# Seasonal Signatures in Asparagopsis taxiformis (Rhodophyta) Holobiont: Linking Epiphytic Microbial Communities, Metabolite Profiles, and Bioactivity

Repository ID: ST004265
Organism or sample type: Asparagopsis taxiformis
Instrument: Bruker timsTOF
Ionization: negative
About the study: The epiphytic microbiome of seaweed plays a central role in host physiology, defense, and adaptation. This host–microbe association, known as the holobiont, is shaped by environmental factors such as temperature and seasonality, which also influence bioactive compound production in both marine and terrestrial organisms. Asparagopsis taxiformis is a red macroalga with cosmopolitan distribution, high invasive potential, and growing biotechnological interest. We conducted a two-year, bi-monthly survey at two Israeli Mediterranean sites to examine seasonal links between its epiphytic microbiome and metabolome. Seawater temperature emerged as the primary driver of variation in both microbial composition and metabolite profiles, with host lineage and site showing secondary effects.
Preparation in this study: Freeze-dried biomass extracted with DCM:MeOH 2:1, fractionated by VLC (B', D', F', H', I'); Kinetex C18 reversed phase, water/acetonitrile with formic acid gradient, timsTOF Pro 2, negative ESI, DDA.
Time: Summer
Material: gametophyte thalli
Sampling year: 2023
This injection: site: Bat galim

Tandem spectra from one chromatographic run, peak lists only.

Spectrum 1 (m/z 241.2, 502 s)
BEGIN PEAKS
241.2   999
222.1   63
END PEAKS

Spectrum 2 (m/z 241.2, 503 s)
BEGIN PEAKS
241.2   999
END PEAKS

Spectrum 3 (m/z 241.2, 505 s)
BEGIN PEAKS
241.2   999
222.1   91
END PEAKS

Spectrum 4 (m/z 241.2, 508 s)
BEGIN PEAKS
241.2   999
END PEAKS

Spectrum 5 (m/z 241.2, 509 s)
BEGIN PEAKS
241.2   999
END PEAKS

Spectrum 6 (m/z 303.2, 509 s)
BEGIN PEAKS
303.2   917
289.2   365
243.2   425
242.2   574
241.2   999
219.1   291
END PEAKS

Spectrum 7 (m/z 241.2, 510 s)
BEGIN PEAKS
241.2   999
173.2   21
END PEAKS

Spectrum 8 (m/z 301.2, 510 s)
BEGIN PEAKS
301.2   398
301.2   622
259.2   37
253.2   95
242.2   207
241.2   999
240.1   29
239.1   26
233.7   32
169.1   27
END PEAKS

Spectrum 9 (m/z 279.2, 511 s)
BEGIN PEAKS
279.2   999
END PEAKS

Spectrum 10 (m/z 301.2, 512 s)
BEGIN PEAKS
301.2   907
301.2   49
301.2   999
259.2   63
253.2   202
243.2   45
242.2   248
241.2   910
239.1   54
221.1   41
177.1   55
END PEAKS

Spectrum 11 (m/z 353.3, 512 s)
BEGIN PEAKS
353.3   999
227.2   174
END PEAKS

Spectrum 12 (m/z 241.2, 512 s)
BEGIN PEAKS
241.2   999
222.1   54
END PEAKS

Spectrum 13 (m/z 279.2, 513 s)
BEGIN PEAKS
279.2   999
END PEAKS

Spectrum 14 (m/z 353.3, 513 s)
BEGIN PEAKS
353.3   999
END PEAKS

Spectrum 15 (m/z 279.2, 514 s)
BEGIN PEAKS
279.2   999
262.2   17
END PEAKS

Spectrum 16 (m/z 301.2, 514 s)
BEGIN PEAKS
301.2   999
301.2   377
241.2   314
END PEAKS

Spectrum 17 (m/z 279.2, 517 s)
BEGIN PEAKS
279.2   999
END PEAKS

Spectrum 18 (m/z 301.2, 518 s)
BEGIN PEAKS
301.2   999
301.2   56
241.2   177
END PEAKS

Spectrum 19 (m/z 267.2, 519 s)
BEGIN PEAKS
267.2   999
END PEAKS

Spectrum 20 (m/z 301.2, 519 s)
BEGIN PEAKS
301.2   999
301.2   49
241.2   65
END PEAKS

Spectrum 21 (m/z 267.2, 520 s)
BEGIN PEAKS
267.2   999
END PEAKS

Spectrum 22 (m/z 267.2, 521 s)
BEGIN PEAKS
267.2   999
267.0   174
206.2   458
END PEAKS

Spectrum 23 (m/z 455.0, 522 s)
BEGIN PEAKS
408.3   724
407.3   307
389.3   409
376.1   362
375.1   999
373.1   614
289.0   307
209.0   417
182.0   307
END PEAKS

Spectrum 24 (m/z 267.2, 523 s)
BEGIN PEAKS
267.2   999
206.2   269
END PEAKS

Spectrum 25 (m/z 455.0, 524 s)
BEGIN PEAKS
408.3   999
407.3   640
375.1   815
373.1   445
263.9   521
262.0   521
END PEAKS

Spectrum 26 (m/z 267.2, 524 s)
BEGIN PEAKS
267.2   999
267.2   202
END PEAKS

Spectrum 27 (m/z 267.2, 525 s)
BEGIN PEAKS
267.2   999
END PEAKS

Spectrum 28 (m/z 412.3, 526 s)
BEGIN PEAKS
367.3   999
END PEAKS

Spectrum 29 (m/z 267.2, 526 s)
BEGIN PEAKS
267.2   999
END PEAKS

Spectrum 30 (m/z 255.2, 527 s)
BEGIN PEAKS
255.2   999
254.2   228
END PEAKS

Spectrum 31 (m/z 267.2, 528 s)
BEGIN PEAKS
267.2   999
206.2   89
END PEAKS

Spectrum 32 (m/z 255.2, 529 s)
BEGIN PEAKS
255.2   999
254.2   102
END PEAKS

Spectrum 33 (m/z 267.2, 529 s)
BEGIN PEAKS
267.2   999
END PEAKS

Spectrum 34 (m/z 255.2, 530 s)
BEGIN PEAKS
255.2   999
END PEAKS

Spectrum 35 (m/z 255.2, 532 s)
BEGIN PEAKS
255.2   999
END PEAKS

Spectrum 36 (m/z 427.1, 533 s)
BEGIN PEAKS
427.1   999
126.9   508
END PEAKS

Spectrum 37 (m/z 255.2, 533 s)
BEGIN PEAKS
255.2   999
END PEAKS

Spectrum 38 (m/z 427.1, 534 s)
BEGIN PEAKS
427.1   581
365.2   127
126.9   999
END PEAKS

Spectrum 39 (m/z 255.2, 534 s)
BEGIN PEAKS
255.2   999
END PEAKS

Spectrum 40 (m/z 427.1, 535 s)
BEGIN PEAKS
427.3   289
427.1   999
427.0   388
126.9   486
END PEAKS

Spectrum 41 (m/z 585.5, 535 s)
BEGIN PEAKS
256.2   152
255.2   999
END PEAKS

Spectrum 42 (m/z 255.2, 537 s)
BEGIN PEAKS
255.2   999
237.2   16
END PEAKS

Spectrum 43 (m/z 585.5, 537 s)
BEGIN PEAKS
256.2   156
255.2   999
END PEAKS

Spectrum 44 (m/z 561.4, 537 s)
BEGIN PEAKS
322.2   24
305.3   26
305.2   55
303.2   23
256.2   160
255.2   999
110.7   30
END PEAKS

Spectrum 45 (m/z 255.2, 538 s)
BEGIN PEAKS
255.3   10
255.2   999
237.2   8
END PEAKS

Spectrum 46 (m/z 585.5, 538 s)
BEGIN PEAKS
257.2   20
256.2   175
255.2   999
END PEAKS

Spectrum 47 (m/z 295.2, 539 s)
BEGIN PEAKS
255.2   999
END PEAKS

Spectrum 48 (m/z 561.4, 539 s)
BEGIN PEAKS
443.3   33
395.2   29
305.2   71
304.2   33
303.2   46
257.2   26
256.2   195
255.2   999
126.9   42
END PEAKS

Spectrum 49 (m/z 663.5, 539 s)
BEGIN PEAKS
618.5   81
617.5   86
408.3   187
407.3   816
256.2   133
255.2   999
126.9   94
END PEAKS

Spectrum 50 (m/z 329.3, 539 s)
BEGIN PEAKS
329.3   999
313.3   128
311.3   123
255.2   35
END PEAKS

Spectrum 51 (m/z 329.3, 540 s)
BEGIN PEAKS
329.3   999
313.3   158
311.3   82
END PEAKS

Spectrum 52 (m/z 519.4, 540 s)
BEGIN PEAKS
474.4   999
END PEAKS

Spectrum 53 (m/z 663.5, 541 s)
BEGIN PEAKS
617.5   86
408.3   225
407.3   607
405.3   61
256.2   90
255.2   999
126.9   136
END PEAKS

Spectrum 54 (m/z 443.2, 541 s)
BEGIN PEAKS
255.2   999
END PEAKS

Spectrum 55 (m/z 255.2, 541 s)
BEGIN PEAKS
255.2   999
237.2   10
END PEAKS

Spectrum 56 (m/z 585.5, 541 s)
BEGIN PEAKS
257.2   11
256.2   147
255.2   999
END PEAKS

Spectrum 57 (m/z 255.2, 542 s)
BEGIN PEAKS
255.2   999
237.2   5
END PEAKS

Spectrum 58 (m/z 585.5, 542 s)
BEGIN PEAKS
257.2   12
256.2   160
255.2   999
END PEAKS

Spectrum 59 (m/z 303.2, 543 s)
BEGIN PEAKS
303.2   999
257.2   67
256.2   760
END PEAKS

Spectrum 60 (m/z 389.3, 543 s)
BEGIN PEAKS
329.3   999
END PEAKS

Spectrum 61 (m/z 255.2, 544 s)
BEGIN PEAKS
255.2   999
255.2   6
237.2   14
END PEAKS

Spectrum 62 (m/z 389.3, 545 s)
BEGIN PEAKS
389.3   999
END PEAKS

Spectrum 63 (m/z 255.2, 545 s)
BEGIN PEAKS
257.2   16
256.2   149
255.2   999
END PEAKS

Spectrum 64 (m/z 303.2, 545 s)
BEGIN PEAKS
303.2   999
256.2   469
112.0   51
END PEAKS

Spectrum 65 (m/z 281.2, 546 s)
BEGIN PEAKS
281.2   999
END PEAKS

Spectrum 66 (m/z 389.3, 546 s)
BEGIN PEAKS
111.9   999
END PEAKS

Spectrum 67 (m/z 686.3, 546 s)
BEGIN PEAKS
126.9   999
END PEAKS

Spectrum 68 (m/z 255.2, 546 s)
BEGIN PEAKS
257.2   20
256.2   170
255.2   999
255.2   6
END PEAKS

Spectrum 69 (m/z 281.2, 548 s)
BEGIN PEAKS
281.2   999
281.2   5
281.0   6
187.9   6
END PEAKS

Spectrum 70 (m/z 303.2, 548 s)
BEGIN PEAKS
303.2   999
303.2   30
283.5   17
256.2   48
END PEAKS

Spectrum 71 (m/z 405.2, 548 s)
BEGIN PEAKS
405.2   999
392.2   45
391.2   84
390.2   90
389.3   231
344.3   43
250.2   45
END PEAKS

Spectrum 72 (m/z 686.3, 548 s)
BEGIN PEAKS
643.6   660
126.9   999
END PEAKS

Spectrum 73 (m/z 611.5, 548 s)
BEGIN PEAKS
534.4   12
533.4   15
465.9   11
283.3   11
282.3   116
281.2   999
END PEAKS

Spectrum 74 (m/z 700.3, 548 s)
BEGIN PEAKS
642.6   256
641.6   391
516.3   169
496.3   213
312.3   999
285.0   182
281.3   304
255.2   195
126.9   278
END PEAKS
